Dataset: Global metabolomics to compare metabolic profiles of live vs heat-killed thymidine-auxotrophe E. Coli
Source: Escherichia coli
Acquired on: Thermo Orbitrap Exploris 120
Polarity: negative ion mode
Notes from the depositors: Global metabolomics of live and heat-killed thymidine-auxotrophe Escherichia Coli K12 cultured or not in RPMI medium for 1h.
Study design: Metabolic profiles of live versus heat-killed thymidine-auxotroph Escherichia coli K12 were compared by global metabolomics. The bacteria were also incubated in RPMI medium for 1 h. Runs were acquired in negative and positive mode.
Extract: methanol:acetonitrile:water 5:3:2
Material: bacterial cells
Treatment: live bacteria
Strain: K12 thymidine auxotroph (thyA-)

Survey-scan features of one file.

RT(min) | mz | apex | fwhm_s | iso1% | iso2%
0.66 | 248.054 | 1.1e5 | 1 | - | -
0.66 | 800.784 | 9.9e4 | 1 | - | -
0.66 | 88.040 | 7.8e4 | 2 | - | -
0.66 | 455.548 | 6.9e4 | 2 | - | -
0.66 | 274.177 | 3.5e5 | 1 | - | -
0.66 | 448.540 | 1.7e5 | 2 | - | -
0.66 | 264.148 | 1.5e5 | 1 | - | -
0.66 | 363.572 | 1.2e5 | 1 | - | -
0.66 | 410.563 | 1.0e5 | 1 | - | -
0.66 | 288.193 | 9.2e4 | 1 | - | -
0.67 | 130.087 | 2.6e5 | 6 | - | -
0.67 | 121.030 | 1.4e5 | 8 | - | -
0.67 | 212.090 | 1.1e5 | 2 | - | -
0.67 | 266.089 | 9.1e4 | 3 | - | -
0.67 | 158.939 | 7.1e4 | 3 | - | -
0.67 | 99.006 | 6.1e5 | 4 | - | -
0.68 | 312.095 | 4.3e5 | 4 | - | -
0.68 | 115.921 | 3.1e5 | 4 | - | -
0.68 | 562.936 | 1.2e5 | 3 | - | -
0.68 | 464.959 | 8.4e4 | 6 | - | -
0.68 | 496.965 | 7.1e4 | 5 | - | -
0.68 | 131.944 | 6.4e4 | 5 | - | -
0.68 | 346.974 | 2.3e5 | 6 | - | -
0.68 | 396.972 | 1.3e5 | 5 | - | -
0.68 | 127.004 | 1.1e5 | 4 | - | -
0.68 | 239.078 | 9.8e4 | 4 | - | -
0.68 | 534.905 | 7.6e4 | 3 | - | -
0.69 | 181.009 | 4.1e5 | 8 | - | -
0.69 | 331.000 | 3.9e5 | 6 | 8 | -
0.69 | 180.973 | 1.7e5 | 6 | - | -
0.69 | 414.962 | 1.5e5 | 5 | - | -
0.69 | 248.960 | 1.3e5 | 3 | - | -
0.69 | 412.946 | 1.1e5 | 4 | - | -
0.69 | 278.987 | 1.1e5 | 6 | - | -
0.69 | 548.921 | 9.9e4 | 3 | - | -
0.69 | 480.933 | 9.4e4 | 4 | - | -
0.69 | 368.940 | 9.0e4 | 4 | - | -
0.69 | 362.948 | 6.0e4 | 5 | - | -
0.69 | 248.997 | 2.9e5 | 7 | - | -
0.69 | 234.981 | 1.6e5 | 5 | - | -
0.69 | 302.969 | 1.5e5 | 4 | - | -
0.69 | 398.988 | 1.3e5 | 4 | - | -
0.69 | 332.958 | 1.3e5 | 5 | - | -
0.69 | 318.943 | 8.9e4 | 4 | - | -
0.69 | 384.973 | 7.8e4 | 3 | - | -
0.69 | 250.955 | 6.6e4 | 5 | - | -
0.69 | 128.960 | 3.5e5 | 7 | - | -
0.69 | 316.984 | 2.7e5 | 5 | 10 | 14
0.69 | 428.977 | 1.6e5 | 6 | - | -
0.69 | 264.971 | 1.0e5 | 6 | - | -
0.69 | 564.895 | 8.8e4 | 5 | - | -
0.69 | 578.910 | 8.1e4 | 5 | - | -
0.69 | 400.946 | 7.6e4 | 4 | - | -
0.69 | 430.935 | 7.2e4 | 5 | - | -
0.69 | 466.917 | 6.7e4 | 4 | - | -
0.69 | 482.949 | 6.6e4 | 2 | - | -
0.69 | 630.924 | 6.4e4 | 4 | - | -
0.69 | 510.923 | 6.3e4 | 5 | - | -
0.69 | 482.891 | 6.1e4 | 2 | - | -
0.70 | 134.047 | 4.6e5 | 3 | - | -
0.70 | 246.981 | 1.4e5 | 5 | - | -
0.70 | 317.977 | 1.3e5 | 8 | - | -
0.70 | 300.953 | 1.1e5 | 4 | - | -
0.70 | 328.984 | 7.9e4 | 6 | - | -
0.70 | 130.944 | 5.1e5 | 5 | - | -
0.70 | 84.991 | 4.3e5 | 6 | - | -
0.70 | 166.994 | 3.6e5 | 8 | - | -
0.70 | 314.969 | 1.0e5 | 4 | - | -
0.70 | 398.930 | 1.0e5 | 4 | - | -
0.70 | 316.979 | 1.0e5 | 8 | - | -
0.70 | 262.955 | 9.6e4 | 4 | - | -
0.70 | 330.943 | 9.3e4 | 4 | - | -
0.70 | 450.944 | 6.5e4 | 4 | - | -
0.70 | 299.006 | 6.0e4 | 6 | - | -
0.71 | 100.934 | 5.2e5 | 5 | - | -
0.71 | 152.978 | 1.3e5 | 5 | - | -
0.71 | 248.939 | 1.2e5 | 4 | - | -
0.71 | 382.956 | 1.2e5 | 4 | - | -
0.71 | 302.963 | 7.9e4 | 7 | - | -
0.71 | 97.041 | 6.9e4 | 10 | - | -
0.71 | 220.965 | 6.3e4 | 5 | - | -
0.71 | 181.072 | 6.2e4 | 4 | - | -
0.71 | 80.002 | 1.5e5 | 27 | - | -
0.72 | 134.047 | 4.6e5 | 2 | 6 | -
0.72 | 303.961 | 1.1e5 | 6 | - | -
0.72 | 101.934 | 6.3e4 | 5 | - | -
0.72 | 114.980 | 6.1e4 | 5 | - | -
0.72 | 151.026 | 3.7e5 | 4 | - | -
0.72 | 316.927 | 8.1e4 | 4 | - | -
0.73 | 142.975 | 4.9e5 | 1 | - | -
0.73 | 84.991 | 4.2e5 | 2 | - | -
0.73 | 232.966 | 1.8e5 | 4 | - | -
0.73 | 218.950 | 1.2e5 | 4 | - | -
0.73 | 384.914 | 6.4e4 | 4 | - | -
0.73 | 234.924 | 9.2e4 | 4 | - | -
0.73 | 204.971 | 6.1e4 | 4 | - | -
0.74 | 235.974 | 7.0e5 | 7 | - | -
0.74 | 190.955 | 6.9e4 | 3 | - | -
0.74 | 160.936 | 3.0e5 | 1 | - | -
0.74 | 159.939 | 8.3e4 | 1 | - | -
0.74 | 94.981 | 1.1e5 | 24 | - | -
0.76 | 194.906 | 5.3e5 | 8 | - | -
0.76 | 195.906 | 7.6e4 | 7 | - | -
0.77 | 126.965 | 5.6e5 | 1 | - | -
0.77 | 112.986 | 4.5e5 | 2 | - | -
0.78 | 134.895 | 4.9e5 | 2 | - | -
0.78 | 136.892 | 1.8e5 | 2 | - | -
0.78 | 177.968 | 3.3e5 | 6 | - | -
0.79 | 118.016 | 6.0e4 | 5 | - | -
0.79 | 134.895 | 6.7e5 | 4 | - | -
0.79 | 126.965 | 5.4e5 | 2 | - | -
0.80 | 161.894 | 1.0e5 | 60 | - | -
0.81 | 96.970 | 5.8e5 | 3 | - | -
0.81 | 162.893 | 2.4e5 | 4 | - | -
0.81 | 93.021 | 1.4e5 | 2 | - | -
0.83 | 158.893 | 8.9e4 | 4 | - | -
0.83 | 136.892 | 2.1e5 | 4 | - | -
0.83 | 93.021 | 1.3e5 | 2 | - | -
0.83 | 187.010 | 9.1e4 | 12 | - | -
0.84 | 98.025 | 8.3e4 | 3 | - | -
0.85 | 160.893 | 1.5e5 | 4 | - | -
0.85 | 121.016 | 1.4e5 | 17 | - | -
0.86 | 93.021 | 1.5e5 | 4 | - | -
0.86 | 156.895 | 1.4e5 | 43 | - | -
0.86 | 118.016 | 6.9e4 | 9 | - | -
0.87 | 126.965 | 5.4e5 | 1 | - | -
0.87 | 160.893 | 1.6e5 | 3 | - | -
0.87 | 136.892 | 1.9e5 | 3 | - | -
0.88 | 117.929 | 2.0e5 | 32 | - | -
0.88 | 96.970 | 4.1e5 | 20 | - | -
0.89 | 126.965 | 5.4e5 | 2 | - | -
0.90 | 120.032 | 3.4e5 | 7 | - | -
0.90 | 159.894 | 1.5e5 | 5 | - | -
0.90 | 80.002 | 9.6e4 | 4 | - | -
0.90 | 134.895 | 6.9e5 | 5 | - | -
0.90 | 141.017 | 6.7e5 | 5 | - | -
0.90 | 217.003 | 3.7e5 | 15 | - | -
0.90 | 136.892 | 2.0e5 | 5 | - | -
0.91 | 66.010 | 1.6e5 | 5 | - | -
0.91 | 112.999 | 1.1e5 | 5 | - | -
0.92 | 201.026 | 1.0e5 | 14 | - | -
0.92 | 134.047 | 1.1e5 | 10 | - | -
0.92 | 93.021 | 1.4e5 | 2 | - | -
0.93 | 177.968 | 3.7e5 | 9 | - | -
0.93 | 162.893 | 2.5e5 | 9 | - | -
0.95 | 80.002 | 9.9e4 | 12 | - | -
0.97 | 126.965 | 5.8e5 | 6 | - | -
0.97 | 93.021 | 1.4e5 | 4 | - | -
0.97 | 141.017 | 5.8e5 | 1 | - | -
0.97 | 177.968 | 4.1e5 | 4 | - | -
0.98 | 83.025 | 3.4e5 | 23 | - | -
0.98 | 112.999 | 9.9e4 | 5 | - | -
0.99 | 68.014 | 1.5e5 | 20 | - | -
0.99 | 109.041 | 6.3e4 | 7 | - | -
1.00 | 134.047 | 1.6e5 | 6 | 5 | -
1.00 | 158.893 | 7.6e4 | 4 | - | -
1.01 | 87.009 | 8.2e4 | 16 | - | -
1.02 | 66.010 | 1.5e5 | 3 | - | -
1.04 | 187.010 | 1.0e5 | 7 | - | -
1.05 | 66.010 | 1.5e5 | 4 | - | -
1.05 | 93.021 | 1.4e5 | 5 | - | -
1.05 | 141.017 | 5.6e5 | 2 | - | -
1.05 | 136.892 | 1.9e5 | 1 | - | -
1.05 | 176.950 | 8.7e4 | 22 | - | -
1.06 | 134.895 | 5.6e5 | 7 | - | -
1.06 | 177.968 | 3.8e5 | 5 | - | -
1.06 | 162.894 | 1.9e5 | 2 | - | -
1.06 | 187.010 | 1.0e5 | 1 | - | -
1.06 | 158.893 | 8.7e4 | 2 | - | -
1.07 | 121.016 | 1.3e5 | 5 | - | -
1.08 | 112.999 | 9.8e4 | 4 | - | -
1.08 | 126.965 | 5.8e5 | 5 | - | -
1.09 | 141.017 | 5.5e5 | 6 | - | -
1.09 | 136.892 | 1.7e5 | 2 | - | -
1.10 | 66.010 | 1.6e5 | 7 | - | -
1.10 | 176.950 | 7.6e4 | 1 | - | -
1.11 | 136.892 | 1.8e5 | 1 | - | -
1.11 | 160.893 | 1.5e5 | 2 | - | -
1.12 | 87.009 | 8.1e4 | 14 | - | -
1.12 | 160.038 | 1.3e5 | 15 | - | -
1.12 | 80.002 | 9.0e4 | 1 | - | -
1.13 | 158.893 | 8.9e4 | 5 | - | -
1.14 | 121.030 | 8.3e4 | 18 | - | -
1.14 | 118.016 | 6.9e4 | 3 | - | -
1.14 | 126.965 | 5.8e5 | 3 | - | -
1.14 | 160.893 | 1.5e5 | 2 | - | -
1.14 | 93.021 | 1.5e5 | 9 | - | -
1.14 | 98.025 | 9.3e4 | 19 | - | -
1.15 | 143.916 | 1.1e5 | 23 | - | -
1.15 | 164.072 | 2.5e5 | 14 | - | -
1.15 | 176.950 | 8.9e4 | 20 | - | -
1.15 | 177.968 | 4.1e5 | 11 | - | -
1.15 | 201.026 | 1.3e5 | 16 | - | -
1.16 | 176.970 | 9.7e4 | 33 | - | -
1.16 | 94.981 | 9.1e4 | 32 | - | -
1.17 | 141.017 | 5.3e5 | 1 | - | -
1.17 | 159.894 | 1.5e5 | 12 | - | -
1.19 | 141.017 | 4.9e5 | 1 | - | -
1.20 | 121.016 | 1.2e5 | 1 | - | -
1.20 | 158.893 | 9.5e4 | 2 | - | -
1.21 | 141.017 | 5.2e5 | 1 | - | -
1.21 | 162.893 | 2.3e5 | 4 | - | -
1.21 | 136.892 | 1.7e5 | 1 | - | -
1.23 | 83.025 | 2.9e5 | 14 | - | -
1.23 | 98.025 | 1.1e5 | 4 | - | -
1.23 | 163.953 | 9.8e4 | 33 | - | -
1.23 | 187.010 | 1.2e5 | 9 | - | -
1.24 | 201.026 | 1.4e5 | 8 | - | -
1.24 | 80.002 | 1.0e5 | 7 | - | -
1.24 | 166.994 | 9.8e4 | 9 | - | -
1.24 | 161.022 | 1.4e5 | 38 | - | -
1.26 | 162.893 | 2.3e5 | 5 | - | -
1.26 | 234.872 | 6.6e4 | 53 | - | -
1.27 | 141.017 | 5.1e5 | 3 | - | -
1.27 | 116.972 | 9.4e4 | 1 | - | -
1.27 | 96.970 | 2.0e5 | 10 | - | -
1.28 | 134.895 | 3.9e5 | 1 | - | -
1.28 | 118.016 | 6.7e4 | 6 | - | -
1.29 | 240.871 | 1.0e5 | 53 | - | -
1.29 | 141.017 | 5.0e5 | 5 | - | -
1.30 | 93.021 | 1.5e5 | 6 | - | -
1.31 | 120.032 | 3.7e5 | 27 | - | -
1.31 | 162.893 | 2.1e5 | 1 | - | -
1.31 | 126.965 | 5.5e5 | 6 | - | -
1.31 | 134.895 | 3.4e5 | 2 | - | -
1.32 | 160.893 | 1.5e5 | 7 | - | -
1.32 | 162.893 | 2.2e5 | 4 | - | -
1.32 | 118.016 | 7.2e4 | 2 | - | -
1.33 | 177.968 | 4.0e5 | 2 | - | -
1.35 | 177.968 | 4.2e5 | 1 | - | -
1.35 | 121.016 | 1.3e5 | 3 | - | -
1.35 | 158.893 | 8.2e4 | 6 | - | -
1.35 | 126.965 | 5.5e5 | 2 | - | -
1.36 | 121.030 | 8.1e4 | 7 | - | -
1.37 | 177.968 | 3.9e5 | 1 | - | -
1.37 | 126.965 | 5.5e5 | 1 | - | -
1.37 | 75.009 | 1.2e5 | 7 | - | -
1.38 | 160.038 | 1.2e5 | 6 | - | -
1.39 | 136.892 | 1.4e5 | 2 | - | -
1.39 | 98.025 | 9.0e4 | 5 | - | -
1.40 | 93.021 | 1.4e5 | 2 | - | -
1.40 | 126.965 | 5.5e5 | 2 | - | -
1.40 | 177.968 | 3.9e5 | 2 | - | -
1.40 | 83.025 | 2.7e5 | 3 | - | -
1.40 | 201.026 | 1.2e5 | 6 | - | -
1.41 | 158.893 | 8.1e4 | 3 | - | -
1.44 | 141.017 | 5.2e5 | 9 | - | -
1.44 | 93.021 | 1.2e5 | 2 | - | -
1.44 | 158.893 | 8.6e4 | 9 | - | -
1.44 | 174.992 | 6.1e4 | 56 | - | -
1.44 | 177.968 | 4.2e5 | 2 | - | -
1.44 | 120.032 | 3.5e5 | 7 | - | -
1.44 | 96.970 | 1.8e5 | 1 | - | -
1.44 | 159.894 | 1.4e5 | 6 | - | -
1.45 | 161.022 | 1.4e5 | 5 | - | -
1.45 | 121.016 | 1.3e5 | 5 | - | -
1.45 | 136.892 | 1.2e5 | 1 | - | -
1.46 | 162.894 | 2.0e5 | 2 | - | -
1.46 | 96.970 | 1.5e5 | 2 | - | -
1.46 | 134.895 | 3.5e5 | 2 | - | -
1.46 | 160.893 | 1.5e5 | 6 | - | -
1.46 | 126.965 | 5.5e5 | 4 | - | -
1.46 | 83.025 | 2.5e5 | 9 | - | -
1.46 | 162.893 | 2.4e5 | 2 | - | -
1.46 | 93.021 | 1.4e5 | 1 | - | -
1.46 | 75.009 | 1.2e5 | 4 | - | -
1.46 | 160.038 | 1.1e5 | 4 | - | -
1.47 | 98.025 | 8.8e4 | 6 | - | -
1.47 | 237.871 | 7.2e4 | 51 | - | -
1.48 | 96.960 | 8.5e4 | 44 | - | -
1.48 | 238.870 | 7.1e4 | 52 | - | -
1.50 | 162.893 | 2.1e5 | 4 | - | -
1.50 | 93.021 | 1.4e5 | 3 | - | -
1.50 | 159.894 | 1.3e5 | 7 | - | -
1.51 | 136.892 | 1.8e5 | 3 | - | -
1.51 | 177.968 | 4.0e5 | 2 | - | -
1.52 | 201.026 | 1.1e5 | 5 | - | -
1.52 | 126.965 | 5.3e5 | 1 | - | -
1.53 | 141.017 | 4.9e5 | 1 | - | -
1.54 | 177.968 | 4.0e5 | 2 | - | -
1.54 | 136.892 | 1.5e5 | 2 | - | -
1.54 | 134.895 | 3.6e5 | 2 | - | -
1.55 | 121.030 | 7.9e4 | 5 | - | -
1.55 | 126.965 | 5.3e5 | 2 | - | -
1.55 | 136.892 | 1.2e5 | 2 | - | -
1.56 | 141.017 | 4.9e5 | 2 | - | -
1.56 | 162.893 | 2.0e5 | 2 | - | -
1.58 | 217.003 | 4.0e5 | 40 | - | -
1.59 | 160.038 | 1.2e5 | 6 | - | -
1.59 | 98.025 | 8.3e4 | 5 | - | -
1.59 | 126.965 | 5.3e5 | 1 | - | -
1.60 | 201.026 | 1.3e5 | 5 | - | -
1.60 | 141.017 | 5.1e5 | 3 | - | -
1.60 | 187.010 | 1.3e5 | 25 | - | -
1.60 | 121.030 | 9.8e4 | 4 | - | -
1.61 | 177.968 | 4.6e5 | 5 | - | -
1.61 | 75.009 | 1.1e5 | 11 | - | -
1.61 | 126.965 | 5.7e5 | 1 | - | -
1.61 | 134.895 | 4.9e5 | 1 | - | -
1.61 | 93.021 | 1.6e5 | 6 | - | -
1.61 | 136.892 | 1.5e5 | 1 | - | -
1.61 | 101.024 | 1.2e5 | 12 | - | -
1.61 | 176.970 | 8.8e4 | 4 | - | -
1.61 | 176.950 | 8.6e4 | 12 | - | -
1.62 | 162.893 | 1.8e5 | 3 | - | -
1.62 | 161.022 | 1.4e5 | 3 | - | -
1.63 | 201.025 | 1.1e5 | 1 | - | -
1.64 | 118.016 | 6.1e4 | 1 | - | -
1.64 | 177.968 | 4.6e5 | 2 | - | -
1.64 | 201.026 | 1.2e5 | 2 | - | -
1.65 | 141.017 | 5.2e5 | 5 | - | -
1.65 | 162.894 | 1.7e5 | 4 | - | -
1.67 | 187.098 | 2.0e5 | 1 | 10 | -
1.67 | 134.895 | 3.8e5 | 1 | - | -
1.67 | 165.837 | 1.7e5 | 2 | - | -
1.68 | 121.030 | 9.5e4 | 4 | - | -
1.68 | 728.152 | 6.1e4 | 1 | - | -
1.69 | 126.965 | 5.5e5 | 4 | - | -
1.69 | 174.955 | 2.3e5 | 64 | 6 | 42
1.69 | 182.046 | 6.9e4 | 1 | - | -
1.69 | 177.968 | 5.2e5 | 9 | - | -
1.69 | 199.007 | 1.3e5 | 1 | - | -
1.69 | 207.942 | 1.2e5 | 59 | - | -
1.69 | 164.072 | 9.2e4 | 1 | - | -
1.70 | 202.987 | 4.5e5 | 63 | - | -
1.70 | 163.840 | 3.4e5 | 2 | - | -
1.70 | 83.025 | 2.9e5 | 6 | - | -
1.70 | 247.119 | 7.0e4 | 1 | - | -
1.70 | 106.041 | 1.1e5 | 4 | - | -
1.70 | 455.098 | 8.0e4 | 1 | - | -
1.70 | 109.041 | 6.6e4 | 5 | - | -
1.71 | 201.113 | 1.4e5 | 2 | - | -
1.71 | 163.953 | 1.3e5 | 31 | - | -
1.71 | 268.059 | 6.8e4 | 1 | - | -
1.71 | 118.904 | 1.8e5 | 2 | - | -
1.71 | 187.010 | 1.6e5 | 8 | - | -
1.71 | 222.956 | 1.1e5 | 64 | - | -
1.71 | 163.040 | 8.4e4 | 2 | - | -
1.71 | 199.098 | 7.2e4 | 3 | - | -
1.71 | 120.901 | 6.2e4 | 2 | - | -
1.71 | 160.897 | 6.2e4 | 2 | - | -
1.72 | 103.040 | 6.3e5 | 2 | 5 | -
1.72 | 221.958 | 3.9e5 | 66 | 6 | -
1.72 | 273.098 | 1.8e5 | 2 | 13 | -
1.72 | 275.114 | 1.6e5 | 1 | - | -
1.72 | 176.970 | 1.1e5 | 12 | - | -
1.72 | 188.972 | 2.3e5 | 55 | 7 | -
1.72 | 259.119 | 2.1e5 | 1 | 15 | -
1.72 | 160.939 | 1.0e5 | 60 | - | -
1.72 | 202.051 | 6.7e4 | 1 | - | -
1.73 | 261.134 | 4.9e5 | 1 | 11 | -
1.73 | 85.029 | 3.7e5 | 1 | - | -
1.73 | 143.916 | 2.2e5 | 9 | - | -
1.73 | 206.944 | 8.3e4 | 55 | - | -
1.73 | 115.921 | 8.0e4 | 12 | - | -
1.73 | 220.960 | 2.7e5 | 66 | - | -
1.73 | 201.026 | 1.6e5 | 9 | - | -
1.73 | 100.934 | 1.2e5 | 12 | - | -
1.73 | 232.975 | 1.2e5 | 68 | - | -
1.73 | 172.994 | 7.6e4 | 15 | - | -
1.73 | 165.837 | 6.4e5 | 5 | - | -
1.73 | 185.028 | 1.9e5 | 2 | - | -
1.73 | 389.182 | 6.4e4 | 2 | - | -
1.74 | 141.017 | 5.6e5 | 3 | - | -
1.74 | 360.239 | 6.3e4 | 2 | - | -
1.74 | 207.012 | 2.8e5 | 1 | - | -
1.74 | 256.156 | 6.5e4 | 1 | - | -
1.74 | 144.923 | 6.2e4 | 8 | - | -
1.74 | 277.123 | 6.1e4 | 1 | - | -
1.75 | 171.103 | 6.6e5 | 6 | - | -
1.75 | 117.929 | 2.7e5 | 30 | - | -
1.75 | 182.010 | 2.4e5 | 2 | - | -
1.75 | 243.124 | 2.4e5 | 5 | 15 | -
1.75 | 178.067 | 1.3e5 | 2 | - | -
1.75 | 231.124 | 7.0e4 | 2 | - | -
1.75 | 160.842 | 6.7e4 | 6 | - | -
1.75 | 244.997 | 6.4e4 | 2 | - | -
1.75 | 218.960 | 6.1e4 | 62 | - | -
1.75 | 212.979 | 6.1e5 | 2 | - | -
1.75 | 217.003 | 5.0e5 | 13 | - | -
1.75 | 145.043 | 4.4e5 | 2 | 13 | -
1.75 | 361.150 | 2.8e5 | 1 | 17 | -
1.75 | 159.103 | 1.6e5 | 2 | - | -
1.75 | 185.075 | 1.5e5 | 2 | - | -
1.75 | 287.150 | 1.5e5 | 2 | - | -
1.75 | 213.015 | 1.1e5 | 1 | - | -
1.75 | 231.160 | 9.4e4 | 2 | - | -
1.75 | 183.005 | 9.3e4 | 2 | - | -
1.75 | 209.095 | 7.0e4 | 1 | - | -
1.76 | 183.103 | 2.3e5 | 3 | 18 | -
1.76 | 157.087 | 1.4e5 | 5 | - | -
1.76 | 257.139 | 1.2e5 | 7 | - | -
1.76 | 241.996 | 1.1e5 | 1 | - | -
1.76 | 213.880 | 9.1e4 | 5 | - | -
1.76 | 403.197 | 8.9e4 | 2 | - | -
1.76 | 275.150 | 6.0e4 | 2 | - | -
1.76 | 296.045 | 5.9e4 | 2 | - | -
1.76 | 214.145 | 4.7e5 | 1 | - | -
1.76 | 192.083 | 9.9e4 | 2 | - | -
1.76 | 209.112 | 7.1e4 | 3 | - | -
